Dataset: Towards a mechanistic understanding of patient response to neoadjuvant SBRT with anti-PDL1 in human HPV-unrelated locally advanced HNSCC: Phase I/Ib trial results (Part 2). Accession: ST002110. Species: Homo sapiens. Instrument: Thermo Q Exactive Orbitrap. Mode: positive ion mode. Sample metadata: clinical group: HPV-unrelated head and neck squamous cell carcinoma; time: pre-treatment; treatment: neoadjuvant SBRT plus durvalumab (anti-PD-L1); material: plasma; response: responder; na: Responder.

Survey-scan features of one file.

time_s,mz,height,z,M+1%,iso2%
41,263.123,1.2e6,-,-,-
41,148.097,1.2e6,-,-,-
41,147.044,1.1e6,-,-,-
41,307.112,1.1e6,-,-,-
41,186.112,1.1e6,-,-,-
41,133.032,1.0e6,-,-,-
41,142.086,9.6e5,-,-,-
41,348.070,9.4e5,-,-,-
41,667.108,9.4e5,1,22,-
41,232.154,9.2e5,-,-,-
41,241.154,8.9e5,-,-,-
41,412.196,8.7e5,1,18,-
41,229.118,8.5e5,-,-,-
41,202.118,8.2e5,-,-,-
41,192.159,8.0e5,-,-,-
41,163.054,7.9e5,-,-,-
41,84.044,7.7e5,-,-,-
41,188.128,7.1e5,-,-,-
41,119.049,6.8e5,-,-,-
41,205.119,6.7e5,-,-,-
41,119.016,6.7e5,-,-,-
41,187.058,6.4e5,-,-,-
41,210.061,6.1e5,-,-,-
41,88.039,5.9e5,-,-,-
41,192.069,5.8e5,-,-,-
41,442.206,5.7e5,-,-,-
41,505.089,5.5e5,-,-,-
41,88.112,5.5e5,-,-,-
41,175.108,5.3e5,-,-,-
41,194.117,4.9e5,-,-,-
41,153.138,4.7e5,-,-,-
41,189.123,4.7e5,-,-,-
41,209.092,4.6e5,-,-,-
41,366.059,4.3e5,-,-,-
41,179.048,3.8e5,-,-,-
41,166.086,1.7e7,1,10,-
41,345.129,1.4e6,-,-,-
41,250.180,1.1e6,1,16,-
41,435.038,1.0e6,1,11,-
41,236.998,8.4e5,-,-,-
41,328.102,8.1e5,-,-,-
41,148.042,5.3e5,-,-,-
41,280.190,4.9e5,-,-,-
41,456.222,3.7e5,-,-,-
41,191.017,3.7e5,-,-,-
42,188.070,4.2e6,1,13,-
42,205.097,3.7e6,1,11,-
42,167.013,8.7e5,-,-,-
42,457.020,8.4e5,-,-,-
42,212.143,6.9e5,1,21,-
42,135.003,6.4e5,-,-,-
42,185.115,6.2e5,-,-,-
42,186.539,4.6e5,-,-,-
42,232.027,4.1e5,-,-,-
42,227.079,3.9e5,-,-,-
42,233.113,3.8e5,-,-,-
42,191.102,3.8e5,-,-,-
42,181.072,3.7e5,-,-,-
42,258.110,1.8e6,1,9,-
42,102.034,9.6e5,-,-,-
42,170.096,9.5e5,1,20,-
42,367.990,9.2e5,-,-,-
42,257.073,3.8e5,-,-,-
43,389.972,4.3e5,-,-,-
43,472.994,4.2e5,-,-,-
43,83.060,1.9e7,-,-,-
43,84.081,1.8e7,-,-,-
43,98.984,8.5e6,-,-,-
44,140.011,1.6e6,-,-,-
45,85.084,9.7e5,-,-,-
45,146.027,8.6e5,-,-,-
45,84.064,8.6e5,-,-,-
46,186.539,3.8e5,-,-,-
46,247.092,1.8e6,-,-,-
46,585.188,1.8e6,1,25,4
46,331.045,5.9e5,-,-,-
46,877.278,4.6e5,1,26,11
47,187.071,7.8e5,-,-,-
47,74.060,6.1e6,-,-,-
47,235.092,5.5e6,1,9,1
47,189.087,5.0e6,1,9,-
47,381.986,1.3e6,-,-,-
47,143.081,5.5e5,-,-,-
47,383.983,3.7e5,-,-,-
48,88.076,1.0e6,1,6,-
48,317.056,7.7e5,-,-,-
48,930.189,3.8e5,-,-,-
48,117.102,4.0e5,-,-,-
48,642.106,3.8e5,-,-,-
48,76.076,5.5e5,-,-,-
51,349.017,9.3e5,-,-,-
51,638.099,7.9e5,-,-,-
51,169.035,9.4e5,1,5,-
51,204.123,7.1e5,-,-,-
52,131.081,4.3e5,1,7,-
52,150.058,3.7e5,-,-,-
52,136.076,8.0e5,1,10,-
52,165.055,5.6e5,1,10,-
52,210.061,3.7e5,-,-,-
53,182.081,2.2e6,1,9,-
53,130.050,1.3e6,1,5,-
55,350.015,1.2e6,-,-,-
56,347.012,4.3e5,-,-,-
58,133.105,3.9e5,-,-,-
59,86.096,2.3e6,1,5,-
62,346.009,4.1e6,-,-,-
62,371.019,1.6e6,1,14,6
62,337.014,5.6e5,-,-,-
62,132.102,6.5e6,-,-,-
65,80.049,3.4e6,-,-,-
65,153.066,3.5e5,1,8,-
69,102.091,1.8e6,1,5,-
69,82.065,1.3e6,-,-,-
69,85.076,5.7e5,-,-,-
72,79.042,4.5e5,-,-,-
73,99.512,8.0e5,1,11,-
79,373.160,8.2e5,1,18,-
79,345.129,5.6e5,-,-,-
83,158.003,4.4e5,-,-,-
84,98.512,8.0e5,-,-,-
88,139.982,1.1e6,-,-,-
88,143.040,7.8e5,1,4,-
88,175.955,4.5e5,-,-,-
90,102.091,1.5e6,1,5,-
90,182.985,1.1e6,-,-,-
90,113.964,7.3e5,-,-,-
90,172.956,3.8e5,-,-,-
90,141.959,3.7e5,-,-,-
91,166.086,3.7e6,1,9,-
91,120.081,1.8e6,1,8,-
95,149.023,5.6e5,-,-,-
101,158.961,5.5e5,-,-,-
101,199.988,4.2e5,-,-,-
101,102.128,1.4e6,1,5,-
101,194.117,6.1e5,-,-,-
102,116.962,3.7e5,-,-,-
103,220.118,4.4e5,-,-,-
103,710.078,3.6e5,-,-,-
103,426.212,2.7e6,1,21,-
103,153.139,5.3e5,-,-,-
103,144.982,3.8e7,1,4,45
103,232.027,1.8e6,1,8,4
103,103.955,1.6e6,-,-,-
103,121.966,1.2e6,-,-,-
103,412.196,7.7e5,-,-,-
103,232.154,7.0e5,1,12,-
103,105.954,6.4e5,-,-,-
103,123.964,4.9e5,-,-,-
104,157.083,4.0e6,1,5,-
104,185.128,3.4e6,1,9,-
104,135.101,2.7e6,1,6,1
104,117.091,2.0e6,1,5,-
104,180.159,6.0e5,1,11,-
104,239.148,5.8e5,-,-,-
104,126.091,4.2e5,-,-,-
104,115.964,3.9e5,-,-,-
104,188.070,4.5e7,1,11,-
104,205.097,3.8e7,1,12,-
104,181.072,1.5e7,1,6,-
104,146.060,2.2e6,1,8,-
104,154.990,1.9e6,1,4,-
104,185.983,1.8e6,1,4,-
104,140.986,1.3e6,1,5,3
104,159.092,1.3e6,-,-,-
104,184.985,1.1e6,-,-,-
104,144.081,1.1e6,-,-,-
104,163.133,9.2e5,1,8,-
104,132.081,7.3e5,-,-,-
104,227.079,7.3e5,-,-,-
104,118.065,5.6e5,-,-,-
104,121.028,5.3e5,-,-,-
104,456.222,5.1e5,-,-,-
104,279.159,4.9e5,-,-,-
104,100.076,4.7e5,-,-,-
104,170.060,4.4e5,-,-,-
104,186.981,4.3e5,-,-,-
104,174.957,4.2e5,-,-,-
104,195.993,3.9e5,-,-,-
104,250.180,7.8e6,1,15,-
104,280.190,2.4e6,-,-,-
104,157.988,1.8e6,1,4,-
104,100.011,1.6e6,-,-,-
104,197.128,5.0e5,-,-,-
104,344.227,4.9e5,-,-,-
104,171.149,4.2e5,-,-,-
104,300.201,3.6e5,-,-,-
105,152.071,3.4e7,1,9,-
105,80.049,5.0e6,1,5,-
105,236.164,3.5e6,1,13,-
105,300.159,8.8e5,-,-,-
105,227.175,6.4e5,-,-,-
105,79.042,6.2e5,-,-,-
105,247.144,4.8e5,-,-,-
105,316.121,1.9e6,1,15,-
105,158.117,7.5e5,-,-,-
106,84.081,5.3e7,1,6,-
106,195.088,9.8e6,1,7,-
106,265.118,4.7e6,1,14,-
106,82.065,2.2e6,-,-,-
106,114.091,7.1e5,-,-,-
106,241.203,5.2e5,-,-,-
106,340.259,4.8e5,-,-,-
106,264.195,2.9e7,1,17,1
106,250.180,4.4e6,1,17,-
106,287.100,5.5e5,-,-,-
107,218.211,1.3e6,-,-,-
108,286.201,1.3e6,1,18,-
108,966.442,4.0e5,-,-,-
108,311.155,1.6e6,1,18,-
109,325.171,7.3e6,1,20,2
109,239.091,1.2e6,1,13,-
109,135.084,1.0e6,1,7,-
109,167.998,5.0e5,-,-,-
109,310.201,2.1e6,1,19,-
109,288.216,5.8e5,-,-,-
109,84.057,4.4e5,-,-,-
110,111.519,4.8e6,1,5,-
110,262.159,1.1e6,1,21,-
110,113.017,3.7e5,-,-,-
110,183.010,3.7e5,-,-,-
110,198.017,3.6e5,-,-,-
111,111.020,8.2e6,-,-,-
111,112.018,3.1e6,-,-,-
111,139.988,3.1e6,1,3,36
111,156.991,2.3e6,1,4,37
111,213.196,2.2e6,1,11,-
111,246.242,2.0e6,1,12,-
111,118.086,1.6e6,1,6,-
111,199.015,1.1e6,-,-,-
111,181.014,9.9e5,-,-,-
111,103.955,8.2e5,-,-,-
111,215.983,5.5e5,-,-,-
111,216.981,5.3e5,-,-,-
111,223.988,5.0e5,-,-,-
111,105.953,3.8e5,-,-,-
111,585.270,1.3e6,1,36,7
111,137.132,6.3e5,1,13,-
111,314.232,5.9e5,1,18,-
112,110.020,2.4e6,-,-,-
112,131.533,1.4e6,-,-,-
112,109.522,5.0e5,-,-,-
112,90.507,4.8e5,-,-,-
112,84.057,6.1e5,1,6,-
112,132.531,5.0e5,-,-,-
112,316.248,7.8e5,1,19,-
113,524.370,1.4e6,1,28,7
113,114.073,6.9e5,-,-,-
113,496.339,3.1e7,1,26,4
113,297.645,4.1e5,2,39,-
114,274.273,6.0e6,1,16,1
114,241.227,2.3e6,1,15,-
114,297.146,3.6e5,-,-,-
115,518.321,8.4e5,1,27,-
115,363.216,8.0e5,1,19,-
115,787.603,4.7e5,-,-,-
115,808.584,3.8e5,1,53,-
115,144.982,1.5e8,1,4,47
115,103.955,5.5e6,1,2,42
115,759.572,1.8e6,-,-,-
115,703.574,1.4e6,1,47,11
115,97.076,9.9e5,-,-,-
115,145.979,9.8e5,-,-,-
115,84.057,7.2e5,-,-,-
115,183.078,5.2e5,-,-,-
115,101.071,4.4e5,-,-,-
116,226.180,3.9e5,1,13,-
116,83.060,1.1e8,1,5,-
116,522.355,5.4e6,1,28,-
116,147.983,3.0e6,-,-,-
116,230.248,9.3e5,1,11,-
116,512.334,4.7e5,1,28,-
117,758.569,3.9e6,-,-,-
117,782.569,1.3e6,1,48,-
117,760.583,1.2e6,1,44,-
117,784.584,1.1e6,1,51,-
117,786.600,9.5e5,-,-,-
117,810.600,7.4e5,1,54,25
117,239.117,6.2e5,1,17,-
117,269.258,5.7e5,1,18,-
117,806.569,4.9e5,-,-,-
117,147.977,4.8e5,-,-,-
118,223.096,3.8e5,-,-,-
118,343.295,4.1e5,1,19,-
119,422.326,3.5e5,1,29,-
119,304.299,4.3e5,1,26,-
121,424.341,6.3e5,1,28,-
123,426.357,8.7e5,1,25,4
137,105.042,3.9e5,-,-,-
150,338.341,2.9e6,1,23,2
195,101.071,6.6e5,1,5,-
224,144.982,5.9e6,1,4,45
224,105.042,1.3e6,1,5,-
224,80.948,3.6e5,-,-,-
227,89.506,2.0e6,-,-,-
227,131.533,1.3e7,-,-,-
227,102.034,8.7e6,-,-,-
227,132.531,5.2e6,-,-,-
227,94.045,3.3e6,-,-,-
227,123.040,1.0e6,1,12,17
227,81.520,8.1e5,-,-,-
227,102.535,6.5e5,-,-,-
227,95.044,4.8e5,-,-,-
227,133.033,4.6e5,-,-,-
227,151.035,4.6e5,-,-,-
227,114.519,4.4e5,-,-,-
227,94.545,3.6e5,-,-,-
228,139.988,2.2e7,1,4,39
228,181.014,7.4e6,1,6,37
228,205.017,7.3e6,1,5,77
228,109.522,5.6e6,-,-,-
228,114.017,5.2e6,-,-,-
228,223.988,5.2e6,-,-,-
228,496.339,4.3e6,1,30,4
228,102.509,2.7e6,-,-,-
228,115.015,2.7e6,-,-,-
228,190.979,2.3e6,-,-,-
228,758.569,2.3e6,1,49,-
228,116.015,1.9e6,-,-,-
228,522.355,1.9e6,1,24,-
228,171.985,1.8e6,-,-,-
228,139.018,1.8e6,-,-,-
228,209.013,1.8e6,-,-,-
228,226.012,1.6e6,1,6,-
228,213.011,1.5e6,1,10,54
228,93.504,1.5e6,-,-,-
228,103.507,1.5e6,-,-,-
228,167.013,1.4e6,-,-,-
228,122.547,1.4e6,-,-,-
228,192.976,1.3e6,-,-,-
228,178.991,1.2e6,-,-,-
228,703.574,1.1e6,1,42,-
228,180.950,1.1e6,-,-,-
228,296.146,1.1e6,2,33,-
228,760.583,1.0e6,1,51,14
228,520.339,9.8e5,1,36,-
228,182.947,9.5e5,-,-,-
228,104.507,9.2e5,-,-,-
228,194.975,9.0e5,-,-,-
228,173.982,8.9e5,-,-,-
228,784.584,8.6e5,1,52,-
228,111.039,7.9e5,-,-,-
228,90.526,7.5e5,-,-,-
228,98.961,6.9e5,-,-,-
228,786.599,6.8e5,1,58,-
228,133.530,6.6e5,-,-,-
228,221.977,6.5e5,-,-,-
228,95.502,6.5e5,-,-,-
228,175.980,6.4e5,-,-,-
228,524.371,6.0e5,1,44,-
228,136.062,5.8e5,-,-,-
228,399.763,5.8e5,-,-,-
228,217.007,5.8e5,-,-,-
228,297.146,5.6e5,-,-,-
228,237.019,5.4e5,-,-,-
228,288.641,5.2e5,-,-,-
228,224.987,5.0e5,-,-,-
228,164.067,4.6e5,-,-,-
228,806.569,4.5e5,1,62,-
228,184.946,4.4e5,-,-,-
228,203.022,4.4e5,-,-,-
228,810.600,3.9e5,1,44,-
228,400.763,3.8e5,1,42,-
228,185.007,3.8e5,-,-,-
228,482.323,3.7e5,-,-,-
228,97.991,3.6e5,-,-,-
228,317.659,3.6e5,-,-,-
228,546.354,3.5e5,-,-,-
228,163.990,3.2e6,1,5,17
228,130.522,2.3e6,-,-,-
228,149.988,1.1e6,-,-,-
228,108.023,1.0e6,-,-,-
228,124.956,8.6e5,-,-,-
228,140.951,8.5e5,-,-,-
228,94.502,8.3e5,-,-,-
228,164.981,5.3e5,-,-,-
229,132.035,1.2e6,-,-,-
229,192.022,4.4e5,-,-,-
229,287.633,3.8e5,2,42,-
229,83.060,1.0e8,1,0,-
229,97.076,7.2e5,-,-,-
229,112.518,5.9e5,-,-,-
229,101.071,4.7e5,-,-,-
229,90.507,3.5e6,-,-,-
229,162.984,9.4e5,-,-,-
229,126.972,9.0e5,-,-,-
229,406.747,7.1e5,-,-,-
229,117.028,4.6e5,-,-,-
229,114.519,3.8e5,-,-,-
229,481.981,3.8e5,1,23,-
230,150.996,9.7e5,-,-,-
230,119.014,7.9e5,-,-,-
230,219.976,5.0e5,-,-,-
230,346.009,3.4e6,-,-,-
230,108.067,5.0e5,-,-,-
230,143.981,9.1e5,-,-,-
230,200.012,6.9e5,-,-,-
230,182.012,5.8e5,-,-,-
230,201.975,3.8e5,-,-,-
230,140.986,6.8e6,-,-,-
230,184.985,5.1e6,-,-,-
